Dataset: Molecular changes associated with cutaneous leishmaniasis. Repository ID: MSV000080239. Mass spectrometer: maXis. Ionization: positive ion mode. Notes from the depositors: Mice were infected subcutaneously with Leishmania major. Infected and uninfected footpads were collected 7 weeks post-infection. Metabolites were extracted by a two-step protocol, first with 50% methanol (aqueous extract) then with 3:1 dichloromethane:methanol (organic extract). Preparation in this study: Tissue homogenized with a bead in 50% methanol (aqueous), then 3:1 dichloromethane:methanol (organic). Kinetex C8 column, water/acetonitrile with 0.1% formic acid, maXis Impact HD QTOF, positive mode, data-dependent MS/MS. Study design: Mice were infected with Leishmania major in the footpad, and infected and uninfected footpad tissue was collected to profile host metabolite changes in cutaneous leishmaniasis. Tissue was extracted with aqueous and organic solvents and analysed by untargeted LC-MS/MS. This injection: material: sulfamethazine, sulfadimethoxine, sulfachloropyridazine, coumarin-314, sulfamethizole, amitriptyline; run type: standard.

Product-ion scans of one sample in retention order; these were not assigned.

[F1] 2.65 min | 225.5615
70-100%: m/z 184.114 / 212.109
30-70%: m/z 113.967 / 90.950 / 131.977
10-30%: m/z 108.961 / 185.116
0-10%: m/z 213.111 / 116.976 / 100.946 / 88.956 / 200.039 / 214.055 / 168.085

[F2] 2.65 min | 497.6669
70-100%: m/z 268.099
10-30%: m/z 184.115 / 212.109 / 269.103 / 370.074 / 332.060 / 286.109 / 341.101
0-10%: m/z 386.071 / 342.044 / 346.042 / 213.114 / 185.119 / 270.106

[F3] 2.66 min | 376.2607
70-100%: m/z 376.262
30-70%: m/z 209.132
10-30%: m/z 336.122 / 125.073 / 292.200 / 302.187 / 212.110 / 293.192 / 134.071 / 268.094
0-10%: m/z 337.117 / 208.147 / 126.056 / 260.152

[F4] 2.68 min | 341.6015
70-100%: m/z 268.099
30-70%: m/z 184.114 / 212.109
10-30%: m/z 185.117 / 332.057
0-10%: m/z 269.101 / 286.110 / 314.051 / 156.082 / 196.114 / 210.091 / 213.119 / 286.053 / 214.121

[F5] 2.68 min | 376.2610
70-100%: m/z 376.264
30-70%: m/z 268.099
10-30%: m/z 336.121 / 343.229 / 184.078 / 131.088 / 209.131 / 181.008 / 292.206 / 88.970 / 286.104 / 171.016
0-10%: m/z 151.982 / 152.926

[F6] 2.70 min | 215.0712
70-100%: m/z 184.114
30-70%: m/z 79.024
10-30%: m/z 212.110 / 108.963 / 90.905 / 185.118 / 103.056 / 150.985 / 90.950 / 100.949 / 108.918 / 173.138 / 190.921 / 116.973

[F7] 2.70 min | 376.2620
70-100%: m/z 376.264
30-70%: m/z 336.121 / 268.097
10-30%: m/z 125.072 / 81.072 / 105.037 / 126.056 / 137.101 / 292.204 / 97.104 / 79.023 / 79.058 / 208.144 / 238.021

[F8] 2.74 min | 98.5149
70-100%: m/z 87.007 / 90.950
30-70%: m/z 96.013
10-30%: m/z 75.002

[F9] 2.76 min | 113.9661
70-100%: m/z 90.950
30-70%: m/z 108.961
10-30%: m/z 100.946
0-10%: m/z 91.004 / 113.965 / 82.020 / 108.011 / 99.005 / 109.942

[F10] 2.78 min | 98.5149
70-100%: m/z 96.013
30-70%: m/z 90.950 / 87.007 / 78.004
10-30%: m/z 97.012 / 89.955

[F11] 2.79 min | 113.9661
70-100%: m/z 90.951
30-70%: m/z 108.960
10-30%: m/z 100.946
0-10%: m/z 113.967 / 100.007 / 101.006 / 91.948 / 108.013 / 89.951

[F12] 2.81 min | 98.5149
70-100%: m/z 90.950 / 96.013
30-70%: m/z 87.007
10-30%: m/z 95.017 / 93.010 / 94.010 / 92.950

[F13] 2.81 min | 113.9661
70-100%: m/z 90.950
30-70%: m/z 108.960
10-30%: m/z 100.946
0-10%: m/z 113.965 / 91.950 / 102.943

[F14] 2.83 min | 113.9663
70-100%: m/z 90.950
30-70%: m/z 108.961
10-30%: m/z 100.946
0-10%: m/z 113.965

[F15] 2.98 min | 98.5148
70-100%: m/z 96.013
30-70%: m/z 87.008
10-30%: m/z 94.510 / 95.514 / 90.951
0-10%: m/z 93.507 / 88.649

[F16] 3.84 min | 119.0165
70-100%: m/z 94.946
30-70%: m/z 76.936 / 94.019
10-30%: m/z 112.957 / 104.942 / 85.008 / 116.976
0-10%: m/z 105.940

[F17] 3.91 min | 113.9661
70-100%: m/z 90.950
30-70%: m/z 108.960
10-30%: m/z 100.945
0-10%: m/z 91.004 / 92.959

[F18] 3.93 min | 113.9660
70-100%: m/z 90.950
30-70%: m/z 108.961
10-30%: m/z 100.945
0-10%: m/z 92.951 / 74.941 / 99.008 / 89.940 / 109.015

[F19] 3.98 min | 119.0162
70-100%: m/z 94.946
30-70%: m/z 76.934
10-30%: m/z 104.942 / 90.907 / 92.052 / 85.947 / 95.952 / 92.951

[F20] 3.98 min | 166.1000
70-100%: m/z 124.089
10-30%: m/z 119.952 / 84.933 / 83.061 / 126.087
0-10%: m/z 120.958 / 83.932

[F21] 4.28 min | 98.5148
70-100%: m/z 87.008
30-70%: m/z 96.012
10-30%: m/z 90.951 / 84.004 / 86.009 / 97.013 / 88.006
0-10%: m/z 80.937

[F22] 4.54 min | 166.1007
70-100%: m/z 124.089
10-30%: m/z 83.067 / 149.113
0-10%: m/z 125.074 / 107.062 / 119.953 / 120.080 / 137.963 / 83.931

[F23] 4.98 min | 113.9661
70-100%: m/z 90.950
10-30%: m/z 108.964 / 100.946 / 113.969
0-10%: m/z 97.016 / 92.950 / 91.071 / 109.012

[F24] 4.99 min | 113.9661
70-100%: m/z 90.950
30-70%: m/z 108.960
10-30%: m/z 100.947
0-10%: m/z 99.012 / 113.969 / 74.944 / 109.012 / 103.951 / 107.943

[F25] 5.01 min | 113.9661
70-100%: m/z 90.951
30-70%: m/z 108.961
10-30%: m/z 100.945
0-10%: m/z 113.969 / 90.998 / 90.002 / 107.964 / 99.009

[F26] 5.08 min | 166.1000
70-100%: m/z 124.089
30-70%: m/z 83.063
10-30%: m/z 125.082 / 119.955 / 166.098
0-10%: m/z 84.052 / 148.093 / 107.060 / 129.944 / 122.089 / 120.982

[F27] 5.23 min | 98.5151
70-100%: m/z 96.011
10-30%: m/z 86.007 / 87.009 / 88.007 / 90.952 / 93.096
0-10%: m/z 97.011

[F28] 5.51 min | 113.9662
70-100%: m/z 90.950
30-70%: m/z 108.961
10-30%: m/z 100.946
0-10%: m/z 91.003 / 106.019 / 108.019 / 92.956 / 83.062 / 102.944 / 88.964

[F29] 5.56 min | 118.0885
70-100%: m/z 118.089 / 94.947
30-70%: m/z 76.935
10-30%: m/z 112.954 / 85.010 / 93.958 / 101.943 / 104.942 / 91.055

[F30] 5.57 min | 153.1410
70-100%: m/z 153.140
10-30%: m/z 148.989 / 111.061 / 96.083
0-10%: m/z 92.905

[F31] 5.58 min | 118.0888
70-100%: m/z 76.937
30-70%: m/z 118.090
10-30%: m/z 92.953 / 86.949 / 93.929 / 104.941

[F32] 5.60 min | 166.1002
70-100%: m/z 124.089
10-30%: m/z 107.063 / 84.964 / 166.098
0-10%: m/z 148.088 / 82.077 / 122.082 / 119.952 / 149.085 / 82.954

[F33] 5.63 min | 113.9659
70-100%: m/z 90.949
30-70%: m/z 108.960
10-30%: m/z 100.946 / 96.046 / 99.009
0-10%: m/z 100.007 / 74.942 / 83.065 / 96.943 / 98.943 / 106.951

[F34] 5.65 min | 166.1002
70-100%: m/z 124.091
30-70%: m/z 83.063
10-30%: m/z 143.000 / 142.966 / 149.081 / 108.057 / 125.076
0-10%: m/z 109.077 / 91.056

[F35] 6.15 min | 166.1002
70-100%: m/z 124.088
30-70%: m/z 166.102
10-30%: m/z 107.065
0-10%: m/z 119.091 / 126.111 / 124.152

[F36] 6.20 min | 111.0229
70-100%: m/z 97.012 / 106.018
10-30%: m/z 87.006 / 96.012
0-10%: m/z 97.070 / 103.957 / 107.016 / 98.013 / 98.969 / 88.007 / 101.950 / 107.905 / 106.099

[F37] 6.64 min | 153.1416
70-100%: m/z 153.142
10-30%: m/z 96.087 / 125.107
0-10%: m/z 135.055

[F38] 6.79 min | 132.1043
70-100%: m/z 121.969
30-70%: m/z 86.099
10-30%: m/z 80.942 / 75.103 / 118.964
0-10%: m/z 97.010 / 107.016 / 119.961 / 88.024 / 90.909 / 87.102 / 107.953

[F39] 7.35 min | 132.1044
70-100%: m/z 121.967
10-30%: m/z 86.099 / 80.941 / 123.966
0-10%: m/z 85.044 / 109.949 / 95.050 / 97.015 / 119.025 / 115.968 / 78.039 / 117.963 / 124.077

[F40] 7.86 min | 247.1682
70-100%: m/z 124.089
30-70%: m/z 107.063
10-30%: m/z 125.090 / 148.092 / 79.059
0-10%: m/z 83.061 / 95.053 / 113.099 / 190.111 / 230.891 / 192.077 / 186.187 / 165.118 / 189.110

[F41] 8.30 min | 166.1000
70-100%: m/z 124.089
10-30%: m/z 83.063 / 84.047
0-10%: m/z 166.101 / 125.089 / 107.063 / 82.058 / 84.068

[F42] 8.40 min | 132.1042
70-100%: m/z 121.967
30-70%: m/z 86.099
10-30%: m/z 80.939
0-10%: m/z 87.097

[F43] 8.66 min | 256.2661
70-100%: m/z 256.266
10-30%: m/z 171.083 / 84.085 / 228.169 / 81.072 / 95.061 / 177.163 / 212.091 / 199.088
0-10%: m/z 130.126 / 219.057 / 88.075 / 95.088

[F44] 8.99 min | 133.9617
70-100%: m/z 123.966
10-30%: m/z 79.057 / 105.046 / 107.012
0-10%: m/z 91.049 / 89.041 / 78.035 / 95.044 / 96.049 / 106.066 / 123.929

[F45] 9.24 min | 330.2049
70-100%: m/z 124.089
30-70%: m/z 83.063 / 165.116 / 148.090 / 207.126
10-30%: m/z 107.064 / 230.145 / 189.118
0-10%: m/z 125.090 / 190.101 / 149.093 / 166.100 / 231.147 / 125.069

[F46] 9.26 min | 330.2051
70-100%: m/z 124.090
30-70%: m/z 148.089 / 83.063 / 165.116
10-30%: m/z 107.062 / 207.127 / 230.141
0-10%: m/z 166.100 / 189.116 / 80.056 / 172.094 / 125.074 / 231.125 / 149.075

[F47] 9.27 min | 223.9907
70-100%: m/z 132.962
30-70%: m/z 155.977 / 124.091 / 177.957
10-30%: m/z 156.985 / 159.946 / 107.063 / 200.974 / 120.958 / 103.960 / 114.951 / 116.973 / 142.967 / 137.967

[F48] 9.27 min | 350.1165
70-100%: m/z 268.064 / 229.017
30-70%: m/z 148.090 / 186.997 / 228.019
10-30%: m/z 145.970 / 309.093 / 270.058 / 121.965 / 204.022 / 230.133 / 163.987 / 245.045 / 147.085

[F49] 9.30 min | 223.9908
70-100%: m/z 116.974 / 132.960
30-70%: m/z 117.981 / 131.980 / 177.955 / 84.048 / 155.978 / 114.949 / 124.091 / 137.967 / 125.074
10-30%: m/z 148.962 / 96.939 / 108.960

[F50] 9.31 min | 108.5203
70-100%: m/z 96.011 / 95.015
30-70%: m/z 87.006
10-30%: m/z 86.007 / 90.950 / 76.924 / 87.070
0-10%: m/z 97.956 / 99.952

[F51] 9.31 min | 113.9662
70-100%: m/z 90.950
30-70%: m/z 108.960
10-30%: m/z 100.945
0-10%: m/z 99.008 / 100.008 / 89.953 / 110.963 / 113.964 / 74.940 / 108.014

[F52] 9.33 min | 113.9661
70-100%: m/z 90.950
30-70%: m/z 108.960
10-30%: m/z 100.946
0-10%: m/z 113.964

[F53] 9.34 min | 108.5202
70-100%: m/z 87.008 / 96.013 / 86.010
30-70%: m/z 97.010 / 95.012
10-30%: m/z 90.879 / 90.948 / 98.955 / 91.966 / 74.999 / 88.010 / 106.967
0-10%: m/z 84.931 / 106.013

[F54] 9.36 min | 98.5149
70-100%: m/z 96.012
30-70%: m/z 87.007 / 90.950
10-30%: m/z 97.012
0-10%: m/z 88.954 / 93.010 / 84.000 / 96.101 / 87.882 / 75.002 / 94.947 / 74.957

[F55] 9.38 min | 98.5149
70-100%: m/z 96.013 / 87.007
30-70%: m/z 90.950
10-30%: m/z 95.013
0-10%: m/z 84.006 / 97.012 / 88.955 / 78.001 / 88.076 / 86.006 / 96.053 / 85.003 / 89.016 / 94.943

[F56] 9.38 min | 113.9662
70-100%: m/z 90.950
30-70%: m/z 108.961
10-30%: m/z 100.945
0-10%: m/z 113.966

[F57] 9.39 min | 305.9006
70-100%: m/z 215.900
30-70%: m/z 226.894 / 197.892 / 208.887 / 253.889 / 145.877
10-30%: m/z 103.958 / 282.888 / 90.950 / 214.899 / 136.957 / 180.887 / 198.899 / 213.884

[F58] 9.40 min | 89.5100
70-100%: m/z 87.007
10-30%: m/z 75.001
0-10%: m/z 84.007 / 86.010

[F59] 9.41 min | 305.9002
70-100%: m/z 226.895
30-70%: m/z 198.897 / 215.904 / 90.948 / 163.891
10-30%: m/z 253.877 / 180.885 / 254.889 / 213.885 / 134.963 / 97.972 / 113.871 / 196.881 / 259.972

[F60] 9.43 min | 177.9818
70-100%: m/z 148.089
30-70%: m/z 91.056 / 116.971 / 114.974
10-30%: m/z 90.950 / 112.912 / 108.963 / 128.982 / 128.962 / 119.052 / 132.955 / 80.053 / 103.960 / 125.978

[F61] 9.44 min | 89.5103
70-100%: m/z 87.008
10-30%: m/z 84.006 / 76.107 / 88.008

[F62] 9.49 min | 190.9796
70-100%: m/z 121.968
30-70%: m/z 123.965
10-30%: m/z 131.965
0-10%: m/z 132.975 / 157.955 / 108.916 / 74.952 / 105.966 / 132.928 / 166.955 / 90.947 / 96.937 / 131.941 / 139.985

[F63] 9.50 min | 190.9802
70-100%: m/z 121.968
10-30%: m/z 123.964 / 133.960 / 131.970 / 105.964
0-10%: m/z 108.915 / 139.950 / 147.035 / 88.953 / 116.956 / 115.059 / 134.975 / 138.984 / 94.943

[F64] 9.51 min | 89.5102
70-100%: m/z 87.007
10-30%: m/z 78.003
0-10%: m/z 82.948 / 86.009 / 75.000 / 84.004

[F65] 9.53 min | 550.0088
70-100%: m/z 133.970 / 115.962 / 247.935
30-70%: m/z 90.950 / 108.961 / 526.982 / 151.982 / 321.939
10-30%: m/z 433.948 / 245.937 / 74.937 / 250.912 / 246.921 / 113.965

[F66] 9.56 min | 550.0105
70-100%: m/z 133.973
30-70%: m/z 90.951 / 115.964 / 247.936 / 151.984
10-30%: m/z 526.992 / 92.949 / 248.918 / 117.964 / 74.935 / 95.011 / 319.935 / 188.928 / 265.948

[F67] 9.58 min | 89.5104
70-100%: m/z 87.005
10-30%: m/z 86.958 / 84.007 / 75.000 / 78.002 / 74.944

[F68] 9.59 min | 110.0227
70-100%: m/z 96.012 / 87.007
10-30%: m/z 105.016 / 99.951 / 90.949
0-10%: m/z 86.008 / 95.012 / 106.016 / 82.999 / 106.966 / 78.001 / 104.019

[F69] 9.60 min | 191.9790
70-100%: m/z 123.967
10-30%: m/z 105.966 / 143.032 / 107.963 / 131.978 / 133.960 / 132.966 / 140.954 / 185.947 / 168.946 / 121.941 / 128.934
0-10%: m/z 110.986 / 126.982

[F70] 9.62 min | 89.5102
70-100%: m/z 87.007
0-10%: m/z 84.004 / 78.003 / 86.009 / 79.942 / 78.042

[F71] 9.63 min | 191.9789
70-100%: m/z 123.968
10-30%: m/z 105.964 / 155.974 / 121.970 / 122.973 / 85.949 / 119.971 / 163.890 / 134.973
0-10%: m/z 98.945 / 168.946 / 114.959 / 132.960 / 156.874

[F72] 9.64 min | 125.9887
70-100%: m/z 84.963
10-30%: m/z 102.973 / 102.950
0-10%: m/z 115.946 / 117.940 / 116.968 / 120.984 / 93.957 / 108.958 / 103.978 / 101.946 / 99.951 / 96.950

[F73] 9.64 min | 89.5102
70-100%: m/z 87.007
30-70%: m/z 84.504
0-10%: m/z 75.501 / 84.482 / 76.518 / 84.722 / 87.129

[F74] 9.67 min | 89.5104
70-100%: m/z 87.008
30-70%: m/z 84.504
10-30%: m/z 84.005 / 75.497
0-10%: m/z 78.501 / 83.508

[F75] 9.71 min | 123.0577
70-100%: m/z 117.962 / 99.950 / 80.053 / 90.950
30-70%: m/z 123.058 / 108.960
10-30%: m/z 109.945 / 96.045 / 113.969 / 78.038 / 88.028
0-10%: m/z 119.858 / 116.956 / 80.932

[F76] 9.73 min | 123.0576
70-100%: m/z 90.950
30-70%: m/z 99.951 / 80.052 / 117.960 / 123.056
10-30%: m/z 108.962 / 100.947
0-10%: m/z 109.950 / 106.034 / 113.965 / 81.937 / 83.979 / 116.952

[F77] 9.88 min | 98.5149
70-100%: m/z 96.012 / 87.008
10-30%: m/z 90.951
0-10%: m/z 93.012 / 97.013 / 94.011 / 88.953 / 96.060

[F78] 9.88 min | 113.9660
70-100%: m/z 90.950
30-70%: m/z 108.961
10-30%: m/z 100.945

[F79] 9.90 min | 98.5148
70-100%: m/z 96.012
30-70%: m/z 90.950 / 87.008
0-10%: m/z 94.010 / 74.999 / 92.006 / 95.987 / 88.951 / 90.930 / 96.128

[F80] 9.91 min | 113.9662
70-100%: m/z 90.950
30-70%: m/z 108.961
10-30%: m/z 100.945
0-10%: m/z 113.965

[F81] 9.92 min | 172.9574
70-100%: m/z 90.906 / 89.941
30-70%: m/z 126.926 / 148.982 / 125.963 / 118.909 / 107.949 / 90.951
10-30%: m/z 99.940 / 131.934 / 150.021 / 149.935 / 131.954 / 117.014

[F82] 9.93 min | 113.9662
70-100%: m/z 90.950
30-70%: m/z 108.961
10-30%: m/z 100.946
0-10%: m/z 113.967

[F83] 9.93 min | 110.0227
70-100%: m/z 87.007 / 96.013
10-30%: m/z 90.950 / 99.952 / 78.002
0-10%: m/z 105.016 / 88.008 / 86.012 / 100.948 / 85.004 / 95.003 / 107.012 / 95.983 / 84.004

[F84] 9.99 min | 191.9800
70-100%: m/z 123.968
30-70%: m/z 105.970 / 107.936
10-30%: m/z 144.985 / 164.986 / 125.969 / 122.974 / 84.959 / 116.973 / 121.971 / 74.958 / 136.956 / 100.997 / 147.960

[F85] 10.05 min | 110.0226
70-100%: m/z 96.012 / 87.008
10-30%: m/z 90.949
0-10%: m/z 78.002 / 105.016 / 88.953 / 100.946 / 99.950 / 95.012 / 93.010 / 97.014 / 98.014 / 81.939 / 106.020

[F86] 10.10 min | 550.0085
70-100%: m/z 133.973 / 115.965 / 247.933
30-70%: m/z 321.926 / 95.014 / 526.992 / 90.951 / 151.984 / 92.950 / 431.946
10-30%: m/z 117.964 / 250.909 / 402.838 / 433.941

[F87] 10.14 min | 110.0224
70-100%: m/z 96.012 / 87.007
10-30%: m/z 90.950 / 99.951
0-10%: m/z 105.016 / 78.005 / 95.015 / 106.017 / 86.008 / 77.017 / 90.043 / 96.090 / 86.050 / 98.009

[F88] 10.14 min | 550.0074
70-100%: m/z 133.973
30-70%: m/z 115.963
10-30%: m/z 247.934 / 95.014 / 151.980 / 382.835 / 74.937 / 543.968 / 256.961 / 493.955
0-10%: m/z 232.921 / 338.805 / 346.908 / 92.949

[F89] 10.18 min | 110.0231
70-100%: m/z 96.012 / 87.007
10-30%: m/z 105.019
0-10%: m/z 99.950 / 95.015 / 90.955 / 93.013 / 87.093 / 86.006 / 94.982 / 97.012 / 97.127 / 87.909 / 98.942

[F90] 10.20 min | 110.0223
70-100%: m/z 96.013 / 87.007
10-30%: m/z 105.016 / 90.950
0-10%: m/z 99.949 / 86.010 / 95.015 / 78.001 / 96.126 / 84.009 / 97.013 / 106.018 / 91.129 / 99.012

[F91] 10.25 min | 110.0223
70-100%: m/z 96.012
30-70%: m/z 87.006
10-30%: m/z 105.016
0-10%: m/z 90.950 / 78.002 / 104.021 / 86.008 / 104.123 / 106.020 / 99.953 / 87.081 / 98.952 / 97.860
